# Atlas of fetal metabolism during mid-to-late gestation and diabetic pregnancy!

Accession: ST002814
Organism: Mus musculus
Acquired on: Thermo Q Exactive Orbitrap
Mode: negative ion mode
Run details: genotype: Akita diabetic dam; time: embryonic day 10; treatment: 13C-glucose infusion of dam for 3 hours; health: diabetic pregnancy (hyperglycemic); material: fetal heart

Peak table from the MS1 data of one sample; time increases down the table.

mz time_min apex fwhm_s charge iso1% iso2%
708.778 9.20 4.2e4 17 - - -
398.827 9.20 4.0e4 17 - - -
732.723 9.20 3.9e4 14 - - -
213.015 9.20 3.6e4 20 - - -
397.890 9.20 3.6e4 20 - - -
298.858 9.20 3.5e4 17 - - -
904.731 9.20 3.4e4 17 - - -
132.945 9.20 3.2e4 14 - - -
102.063 9.20 2.8e4 470 - - -
610.774 9.20 2.4e4 20 - - -
820.759 9.20 2.0e4 17 - - -
280.013 9.20 1.4e4 27 - - -
96.942 9.25 2.8e5 30 - - -
96.972 9.25 2.5e5 27 - - -
196.894 9.25 1.9e5 41 - - -
496.863 9.25 1.7e5 24 - - -
398.887 9.25 1.4e5 20 - - -
96.975 9.25 1.3e5 17 - - -
182.936 9.25 1.2e5 61 - - -
96.962 9.25 1.0e5 24 - - -
494.000 9.25 9.4e4 24 - - -
318.861 9.25 9.2e4 20 - - -
591.977 9.25 8.4e4 20 - - -
133.018 9.25 8.2e4 37 - - -
689.955 9.25 4.9e4 20 - - -
328.968 9.25 4.4e4 14 - - -
292.956 9.25 4.3e4 17 - - -
495.867 9.25 4.2e4 20 - - -
139.006 9.25 4.1e4 47 - - -
137.027 9.25 4.1e4 82 - - -
184.933 9.25 3.9e4 91 - - -
177.003 9.25 3.9e4 24 - - -
229.072 9.25 3.8e4 14 - - -
210.008 9.25 3.7e4 17 - - -
336.072 9.25 2.7e4 37 - - -
246.962 9.25 2.6e4 445 - - -
197.894 9.25 2.6e4 20 - - -
261.150 9.25 2.0e4 37 - - -
200.986 9.31 3.2e5 20 1 9 -
132.996 9.31 1.5e5 17 - - -
706.815 9.31 1.2e5 24 - - -
182.988 9.31 1.0e5 24 - - -
624.801 9.31 9.4e4 31 - - -
652.757 9.31 7.0e4 27 - - -
804.791 9.31 6.4e4 20 - - -
132.992 9.31 5.1e4 17 - - -
250.003 9.31 4.9e4 17 - - -
902.767 9.31 4.3e4 14 - - -
363.020 9.31 4.2e4 17 - - -
387.118 9.31 4.2e4 17 - - -
722.780 9.31 4.0e4 27 - - -
396.023 9.31 3.8e4 17 - - -
203.067 9.31 3.8e4 17 - - -
292.857 9.31 3.3e4 24 - - -
750.734 9.31 3.0e4 13 - - -
787.932 9.31 3.0e4 17 - - -
143.034 9.31 2.6e4 152 - - -
254.249 9.31 2.4e4 58 - - -
94.969 9.31 1.8e4 17 - - -
84.008 9.37 2.5e5 458 - - -
364.945 9.37 2.2e5 17 - - -
608.838 9.37 2.1e5 27 - - -
238.977 9.37 1.3e5 17 - - -
172.000 9.37 1.3e5 20 - - -
632.782 9.37 1.2e5 27 - - -
71.013 9.37 1.1e5 20 - - -
182.955 9.37 1.0e5 312 - - -
262.033 9.37 9.2e4 24 - - -
269.978 9.37 8.7e4 17 - - -
601.989 9.37 7.8e4 30 - - -
428.857 9.37 7.3e4 34 - - -
265.043 9.37 6.9e4 27 - - -
414.887 9.37 4.2e4 27 - - -
236.992 9.37 4.1e4 20 - - -
480.982 9.37 3.9e4 17 - - -
576.899 9.37 2.9e4 13 - - -
828.736 9.37 2.9e4 13 - - -
286.969 9.37 2.7e4 17 - - -
538.820 9.37 2.6e4 20 - - -
478.922 9.37 2.6e4 17 - - -
166.066 9.37 1.9e4 202 - - -
77.013 9.37 1.6e4 88 - - -
454.977 9.42 1.7e5 24 1 16 -
190.951 9.42 1.5e5 17 - - -
132.972 9.42 1.3e5 20 - - -
182.897 9.42 9.9e4 61 - - -
288.929 9.42 7.8e4 17 - - -
133.032 9.42 5.8e4 20 - - -
526.830 9.42 5.3e4 24 - - -
730.759 9.42 5.0e4 27 - - -
262.997 9.42 5.0e4 13 - - -
105.018 9.42 4.8e4 47 - - -
292.044 9.42 4.1e4 24 - - -
552.954 9.42 3.8e4 20 - - -
574.936 9.42 3.1e4 13 - - -
129.999 9.42 2.5e4 85 - - -
72.992 9.42 2.0e4 24 - - -
721.947 9.42 1.9e4 24 - - -
289.034 9.48 3.4e5 20 1 20 9
387.010 9.48 2.0e5 20 1 21 -
432.857 9.48 1.9e5 37 - - -
534.805 9.48 1.4e5 30 - - -
198.004 9.48 1.1e5 20 - - -
504.012 9.48 9.1e4 44 - - -
532.843 9.48 8.8e4 34 - - -
406.035 9.48 7.9e4 41 - - -
630.820 9.48 6.8e4 30 - - -
335.158 9.48 5.5e4 17 - - -
458.854 9.48 5.5e4 30 - - -
484.987 9.48 5.0e4 17 - - -
330.880 9.48 5.0e4 34 - - -
474.813 9.48 5.0e4 31 - - -
728.795 9.48 4.7e4 24 - - -
572.790 9.48 4.1e4 27 - - -
428.846 9.48 3.2e4 24 - - -
126.019 9.48 3.1e4 17 - - -
212.020 9.48 2.9e4 68 - - -
293.136 9.48 2.8e4 44 - - -
272.948 9.48 2.4e4 17 - - -
308.969 9.48 1.9e4 20 - - -
74.024 9.48 1.7e4 27 - - -
185.154 9.48 1.6e4 47 - - -
406.093 9.54 1.3e5 20 - - -
352.891 9.54 1.3e5 37 - - -
236.903 9.54 1.3e5 47 - - -
377.013 9.54 9.2e4 17 - - -
402.969 9.54 8.0e4 20 - - -
319.044 9.54 6.1e4 37 - - -
411.996 9.54 5.5e4 24 - - -
330.871 9.54 4.6e4 61 - - -
146.009 9.54 4.5e4 20 - - -
312.978 9.54 4.3e4 24 - - -
378.887 9.54 4.0e4 34 - - -
454.932 9.54 3.9e4 14 - - -
535.037 9.54 3.3e4 17 - - -
518.820 9.54 2.6e4 20 - - -
417.021 9.54 2.5e4 30 - - -
665.215 9.54 2.3e4 17 - - -
390.020 9.54 2.1e4 17 - - -
93.017 9.54 1.7e4 241 - - -
258.978 9.59 1.8e5 17 - - -
189.051 9.59 1.7e5 20 - - -
356.955 9.59 1.6e5 17 - - -
426.914 9.59 8.9e4 20 - - -
454.839 9.59 8.8e4 34 - - -
467.000 9.59 8.3e4 17 - - -
423.023 9.59 7.2e4 17 - - -
394.847 9.59 7.2e4 31 - - -
128.984 9.59 6.0e4 14 - - -
232.902 9.59 5.3e4 75 - - -
663.026 9.59 4.9e4 17 - - -
250.964 9.59 4.2e4 17 - - -
255.913 9.59 3.8e4 48 - - -
351.105 9.59 3.3e4 17 - - -
221.030 9.59 3.0e4 51 - - -
281.979 9.59 2.8e4 17 - - -
192.981 9.59 2.7e4 17 - - -
524.891 9.59 2.6e4 14 - - -
574.798 9.59 2.3e4 14 - - -
232.046 9.59 1.9e4 14 - - -
623.971 9.59 1.6e4 14 - - -
404.014 9.65 3.6e5 17 1 12 -
568.058 9.65 3.1e5 20 1 37 26
181.014 9.65 3.0e5 24 - - -
361.009 9.65 2.0e5 14 - - -
571.068 9.65 2.0e5 20 1 17 -
293.970 9.65 1.2e5 20 - - -
282.021 9.65 1.0e5 20 2 37 -
415.037 9.65 9.8e4 20 - - -
346.948 9.65 9.1e4 27 - - -
280.982 9.65 8.9e4 20 - - -
391.027 9.65 8.3e4 17 - - -
184.001 9.65 8.1e4 20 - - -
328.937 9.65 7.5e4 24 - - -
289.116 9.65 6.9e4 17 - - -
374.077 9.65 5.6e4 30 - - -
685.008 9.65 4.9e4 17 - - -
326.974 9.65 4.6e4 21 - - -
252.019 9.65 4.5e4 27 - - -
279.004 9.65 4.1e4 17 - - -
304.983 9.65 3.7e4 24 - - -
364.959 9.65 3.7e4 20 - - -
782.985 9.65 3.6e4 17 - - -
299.045 9.65 3.5e4 17 - - -
256.910 9.65 2.9e4 58 - - -
280.910 9.65 2.9e4 48 - - -
228.997 9.65 2.6e4 34 - - -
379.019 9.65 2.4e4 20 - - -
256.918 9.65 1.9e4 31 - - -
184.995 9.65 1.7e4 313 - - -
214.883 9.65 1.4e4 58 - - -
402.995 9.71 2.2e5 17 1 13 -
152.001 9.71 1.8e5 21 - - -
336.888 9.71 9.2e4 55 - - -
434.865 9.71 7.4e4 41 - - -
197.020 9.71 5.5e4 27 - - -
500.973 9.71 4.2e4 13 - - -
203.019 9.71 4.1e4 20 - - -
95.024 9.71 3.6e4 34 - - -
207.004 9.71 3.5e4 34 - - -
184.952 9.71 3.1e4 65 - - -
587.031 9.71 3.0e4 17 - - -
135.024 9.71 2.9e4 21 - - -
310.989 9.71 2.6e4 27 - - -
456.847 9.71 2.4e4 41 - - -
352.852 9.71 2.2e4 41 - - -
424.951 9.71 2.2e4 17 - - -
434.851 9.71 2.1e4 55 - - -
525.994 9.71 2.0e4 41 - - -
431.592 9.71 1.8e4 17 - - -
222.016 9.71 1.6e4 48 - - -
269.249 9.71 1.6e4 227 - - -
374.873 9.71 1.3e4 31 - - -
527.957 9.76 2.3e5 27 1 25 15
425.081 9.76 1.1e5 21 - - -
198.917 9.76 9.2e4 85 - - -
603.966 9.76 8.9e4 24 - - -
201.981 9.76 8.2e4 20 - - -
426.023 9.76 7.6e4 27 - - -
460.028 9.76 7.6e4 17 - - -
176.019 9.76 6.1e4 20 - - -
356.862 9.76 6.0e4 58 - - -
232.894 9.76 4.9e4 65 - - -
94.992 9.76 4.8e4 24 - - -
536.069 9.76 4.5e4 17 - - -
390.955 9.76 4.5e4 24 - - -
138.030 9.76 4.4e4 21 - - -
358.887 9.76 4.1e4 55 - - -
723.914 9.76 3.8e4 20 - - -
625.936 9.76 3.8e4 21 - - -
211.001 9.76 3.1e4 20 - - -
231.087 9.76 2.7e4 17 - - -
388.966 9.76 2.6e4 27 - - -
352.862 9.76 1.8e4 41 - - -
104.034 9.76 1.8e4 13 - - -
132.029 9.82 2.6e5 20 - - -
198.988 9.82 1.9e5 24 - - -
263.476 9.82 1.6e5 24 2 23 -
314.881 9.82 1.3e5 44 - - -
273.013 9.82 1.2e5 21 - - -
317.099 9.82 6.7e4 17 - - -
154.998 9.82 6.5e4 24 - - -
272.924 9.82 5.2e4 51 - - -
415.076 9.82 5.0e4 13 - - -
182.021 9.82 3.5e4 44 - - -
210.004 9.82 3.2e4 17 - - -
523.058 9.82 3.2e4 13 - - -
625.947 9.82 2.9e4 24 - - -
134.925 9.82 2.8e4 79 - - -
370.990 9.82 2.7e4 13 - - -
164.986 9.82 2.5e4 17 - - -
134.046 9.82 2.5e4 75 - - -
213.007 9.82 2.2e4 21 - - -
264.474 9.82 1.8e4 17 - - -
350.901 9.82 1.7e4 31 - - -
476.821 9.82 1.6e4 41 - - -
454.977 9.88 1.4e5 17 - - -
115.003 9.88 1.3e5 24 - - -
360.010 9.88 7.9e4 17 - - -
393.008 9.88 7.1e4 14 - - -
282.963 9.88 5.9e4 17 - - -
467.045 9.88 5.2e4 14 - - -
182.928 9.88 4.9e4 72 - - -
742.069 9.88 4.7e4 17 - - -
574.937 9.88 4.3e4 17 - - -
181.025 9.88 3.4e4 61 - - -
332.891 9.88 3.3e4 34 - - -
496.933 9.88 3.3e4 17 - - -
332.980 9.88 3.2e4 14 - - -
647.917 9.88 1.9e4 31 - - -
439.019 9.88 1.9e4 13 - - -
178.903 9.88 1.9e4 58 - - -
392.858 9.88 1.4e4 17 - - -
229.072 9.88 1.3e4 17 - - -
374.847 9.88 1.3e4 17 - - -
262.033 9.93 2.1e5 20 1 17 12
265.043 9.93 1.9e5 20 - - -
230.997 9.93 1.9e5 24 1 10 -
378.982 9.93 1.1e5 20 - - -
416.967 9.93 9.3e4 20 - - -
476.959 9.93 7.9e4 20 - - -
363.020 9.93 5.9e4 20 - - -
262.963 9.93 5.7e4 17 - - -
337.000 9.93 5.3e4 17 - - -
187.995 9.93 5.3e4 20 - - -
94.992 9.93 5.1e4 21 - - -
215.056 9.93 4.7e4 24 - - -
160.961 9.93 3.7e4 20 - - -
281.005 9.93 3.1e4 13 - - -
251.041 9.93 1.4e4 17 - - -
274.141 9.99 1.9e5 17 1 12 -
201.135 9.99 1.3e5 21 - - -
225.015 9.99 8.5e4 27 - - -
349.055 9.99 6.5e4 31 - - -
155.009 9.99 5.9e4 24 - - -
241.060 9.99 5.7e4 31 - - -
302.147 9.99 4.8e4 17 - - -
372.118 9.99 3.9e4 21 - - -
275.089 9.99 3.8e4 14 - - -
297.153 9.99 3.2e4 169 - - -
118.050 9.99 1.3e4 51 - - -
154.974 10.05 1.5e5 17 - - -
424.958 10.05 1.2e5 14 - - -
182.938 10.05 8.1e4 27 - - -
285.073 10.05 7.2e4 17 - - -
209.019 10.05 6.8e4 44 - - -
118.998 10.05 6.4e4 28 - - -
162.986 10.05 5.3e4 17 - - -
216.916 10.05 4.5e4 79 - - -
281.071 10.05 4.1e4 17 - - -
208.025 10.05 3.8e4 21 - - -
348.963 10.05 3.5e4 17 - - -
111.019 10.05 3.3e4 31 - - -
446.940 10.05 3.3e4 14 - - -
461.028 10.05 3.3e4 21 - - -
165.030 10.05 3.2e4 21 - - -
223.024 10.05 3.0e4 21 - - -
311.062 10.05 2.7e4 21 - - -
108.321 10.05 2.5e4 14 - - -
232.953 10.05 2.4e4 14 - - -
184.061 10.05 1.9e4 31 - - -
286.969 10.05 1.9e4 41 - - -
443.017 10.05 1.8e4 14 - - -
234.926 10.05 1.7e4 41 - - -
294.868 10.05 1.5e4 24 - - -
125.023 10.05 1.3e4 25 - - -
335.102 10.05 1.3e4 24 - - -
127.076 10.05 1.3e4 339 - - -
136.961 10.10 1.0e5 65 - - -
234.914 10.10 9.2e4 31 - - -
312.892 10.10 6.5e4 28 - - -
136.014 10.10 5.1e4 21 - - -
276.896 10.10 4.7e4 51 - - -
254.876 10.10 4.1e4 48 - - -
149.008 10.10 3.5e4 25 - - -
402.011 10.10 3.3e4 17 - - -
142.980 10.10 3.2e4 51 - - -
428.017 10.10 3.1e4 41 - - -
253.924 10.10 2.8e4 21 - - -
224.020 10.10 2.6e4 28 - - -
270.935 10.10 2.5e4 21 - - -
316.888 10.10 2.5e4 38 - - -
358.870 10.10 2.4e4 34 - - -
179.009 10.10 2.4e4 24 - - -
186.015 10.10 2.1e4 14 - - -
200.943 10.10 2.0e4 52 - - -
236.874 10.10 2.0e4 41 - - -
396.854 10.10 2.0e4 38 - - -
235.046 10.10 1.9e4 25 - - -
380.870 10.10 1.8e4 28 - - -
408.879 10.10 1.8e4 17 - - -
145.013 10.10 1.7e4 14 - - -
140.071 10.10 1.7e4 55 - - -
180.004 10.10 1.5e4 14 - - -
252.925 10.16 2.5e5 31 - - -
308.058 10.16 1.7e5 89 - - -
182.009 10.16 1.3e5 21 - - -
172.957 10.16 1.2e5 31 - - -
271.058 10.16 1.1e5 18 - - -
288.084 10.16 1.1e5 21 - - -
387.045 10.16 9.7e4 14 - - -
330.902 10.16 9.6e4 24 1 15 -
152.926 10.16 8.6e4 86 - - -
136.949 10.16 7.8e4 82 - - -
238.911 10.16 7.3e4 51 - - -
348.913 10.16 6.1e4 24 - - -
220.900 10.16 5.4e4 51 - - -
180.952 10.16 5.4e4 89 - - -
260.893 10.16 4.8e4 31 - - -
286.014 10.16 4.5e4 45 - - -
176.942 10.16 4.4e4 35 - - -
217.072 10.16 4.1e4 24 - - -
294.906 10.16 3.3e4 52 - - -
356.898 10.16 3.2e4 35 - - -
278.921 10.16 3.1e4 48 - - -
175.946 10.16 2.9e4 48 - - -
210.992 10.16 2.8e4 31 - - -
223.000 10.16 2.6e4 24 - - -
214.939 10.16 2.1e4 41 - - -
195.051 10.16 2.1e4 68 - - -
313.035 10.16 2.1e4 38 - - -
260.911 10.16 1.9e4 35 - - -
138.941 10.16 1.8e4 31 - - -
254.920 10.16 1.8e4 21 - - -
247.083 10.16 1.6e4 18 - - -
145.949 10.16 1.6e4 21 - - -
338.887 10.16 1.5e4 24 - - -
233.031 10.16 1.4e4 24 - - -
114.019 10.16 1.4e4 232 - - -
206.021 10.16 1.4e4 35 - - -
230.905 10.16 1.4e4 31 - - -
298.878 10.16 1.3e4 14 - - -
206.950 10.16 1.2e4 18 - - -
338.067 10.22 2.3e5 17 1 8 -
307.152 10.22 2.2e5 31 1 15 -
118.951 10.22 1.9e5 89 - - -
168.981 10.22 1.3e5 25 - - -
158.943 10.22 1.3e5 41 - - -
192.919 10.22 6.5e4 35 - - -
196.929 10.22 6.2e4 41 - - -
